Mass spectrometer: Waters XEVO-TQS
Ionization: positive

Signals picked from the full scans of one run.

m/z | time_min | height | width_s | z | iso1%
304.156 | 2.06 | 1.3e8 | 269 | - | -
304.220 | 2.06 | 1.3e8 | 272 | - | -
304.284 | 2.06 | 1.3e8 | 272 | - | -
304.348 | 2.06 | 1.3e8 | 282 | - | -
304.476 | 2.06 | 1.3e8 | 228 | - | -
303.964 | 2.06 | 1.3e8 | 202 | - | -
304.028 | 2.06 | 1.3e8 | 266 | - | -
304.604 | 2.06 | 1.3e8 | 79 | - | -
303.772 | 2.06 | 1.3e8 | 70 | - | -
304.668 | 2.06 | 9.7e7 | 22 | - | -
305.308 | 2.06 | 7.8e7 | 38 | - | -
303.708 | 2.06 | 7.5e7 | 35 | - | -
305.180 | 2.06 | 7.4e7 | 51 | - | -
305.116 | 2.06 | 7.1e7 | 51 | - | -
305.052 | 2.06 | 6.9e7 | 51 | - | -
305.372 | 2.06 | 6.7e7 | 76 | - | -
305.244 | 2.06 | 6.7e7 | 47 | - | -
305.436 | 2.06 | 6.6e7 | 19 | - | -
304.796 | 2.06 | 6.6e7 | 22 | - | -
304.860 | 2.06 | 6.1e7 | 51 | - | -
304.988 | 2.06 | 6.1e7 | 66 | - | -
304.924 | 2.06 | 6.0e7 | 47 | - | -
304.732 | 2.06 | 5.7e7 | 51 | - | -
305.500 | 2.06 | 5.5e7 | 51 | - | -
305.564 | 2.06 | 4.6e7 | 51 | - | -
305.628 | 2.06 | 3.1e7 | 16 | - | -
305.692 | 2.06 | 1.6e7 | 76 | - | -
346.278 | 2.06 | 9.5e6 | 22 | - | -
562.129 | 2.06 | 7.6e6 | 51 | - | -
562.386 | 2.11 | 9.5e6 | 177 | - | -
584.085 | 2.21 | 8.7e6 | 139 | - | -
578.644 | 2.21 | 7.8e6 | 38 | - | -
754.474 | 2.32 | 7.7e6 | 111 | - | -
584.725 | 2.37 | 1.1e7 | 117 | - | -
540.558 | 2.37 | 8.7e6 | 389 | - | -
628.379 | 2.37 | 8.2e6 | 60 | - | -
540.494 | 2.43 | 9.9e6 | 155 | - | -
584.021 | 2.43 | 9.7e6 | 98 | - | -
474.114 | 2.48 | 1.1e7 | 60 | - | -
628.507 | 2.53 | 7.8e6 | 104 | - | -
584.533 | 2.69 | 9.6e6 | 127 | - | -
496.198 | 2.69 | 8.5e6 | 117 | - | -
334.884 | 2.69 | 8.0e6 | 19 | - | -
562.449 | 2.79 | 9.5e6 | 168 | - | -
268.178 | 2.79 | 8.1e6 | 28 | - | -
518.218 | 2.85 | 9.0e6 | 165 | - | -
562.513 | 2.85 | 8.9e6 | 142 | - | -
268.370 | 2.85 | 8.5e6 | 28 | - | -
268.242 | 2.85 | 8.4e6 | 28 | - | -
540.046 | 2.85 | 8.4e6 | 139 | - | -
430.137 | 2.85 | 7.7e6 | 22 | - | -
584.213 | 2.95 | 1.1e7 | 291 | - | -
473.986 | 2.95 | 7.8e6 | 41 | - | -
430.201 | 2.95 | 7.6e6 | 22 | - | -
540.622 | 3.11 | 9.1e6 | 133 | - | -
752.298 | 3.11 | 8.2e6 | 108 | - | -
606.552 | 3.11 | 7.8e6 | 44 | - | -
562.257 | 3.16 | 1.0e7 | 221 | - | -
562.065 | 3.16 | 9.7e6 | 92 | - | -
606.488 | 3.16 | 8.4e6 | 123 | - | -
460.543 | 3.16 | 8.3e6 | 41 | - | -
583.957 | 3.16 | 7.8e6 | 47 | - | -
518.090 | 3.22 | 8.4e6 | 101 | - | -
496.326 | 3.27 | 7.9e6 | 66 | - | -
798.447 | 3.32 | 9.7e6 | 60 | - | -
606.296 | 3.32 | 8.7e6 | 120 | - | -
539.982 | 3.37 | 8.3e6 | 51 | - | -
387.888 | 3.37 | 7.6e6 | 22 | - | -
518.474 | 3.43 | 8.5e6 | 139 | - | -
388.592 | 3.43 | 7.8e6 | 54 | - | -
496.454 | 3.48 | 8.8e6 | 54 | - | -
562.642 | 3.48 | 8.2e6 | 35 | - | -
562.129 | 3.48 | 7.9e6 | 70 | - | -
518.410 | 3.53 | 9.3e6 | 142 | - | -
540.110 | 3.53 | 8.8e6 | 142 | - | -
628.187 | 3.53 | 8.3e6 | 54 | - | -
606.424 | 3.64 | 9.7e6 | 108 | - | -
518.538 | 3.64 | 7.8e6 | 54 | - | -
578.644 | 3.69 | 8.5e6 | 76 | - | -
474.050 | 3.69 | 8.0e6 | 28 | - | -
584.853 | 3.74 | 8.3e6 | 28 | - | -
798.511 | 3.74 | 7.6e6 | 120 | - | -
562.193 | 3.80 | 1.0e7 | 168 | - | -
118.049 | 3.80 | 9.1e6 | 133 | - | -
117.985 | 3.85 | 1.1e7 | 95 | - | -
117.857 | 3.90 | 8.2e6 | 47 | - | -
118.177 | 3.95 | 1.1e7 | 146 | - | -
117.921 | 3.95 | 1.1e7 | 98 | - | -
118.241 | 3.95 | 1.1e7 | 130 | - | -
118.113 | 3.95 | 1.0e7 | 139 | - | -
118.305 | 3.95 | 9.1e6 | 123 | - | -
117.793 | 4.01 | 8.1e6 | 28 | - | -
798.319 | 4.06 | 8.4e6 | 155 | - | -
584.725 | 4.06 | 7.8e6 | 32 | - | -
474.562 | 4.06 | 7.6e6 | 95 | - | -
345.126 | 4.11 | 1.6e7 | 28 | - | -
345.062 | 4.11 | 1.6e7 | 32 | - | -
344.870 | 4.11 | 1.5e7 | 32 | - | -
344.998 | 4.11 | 1.4e7 | 35 | - | -
345.190 | 4.11 | 1.4e7 | 28 | - | -
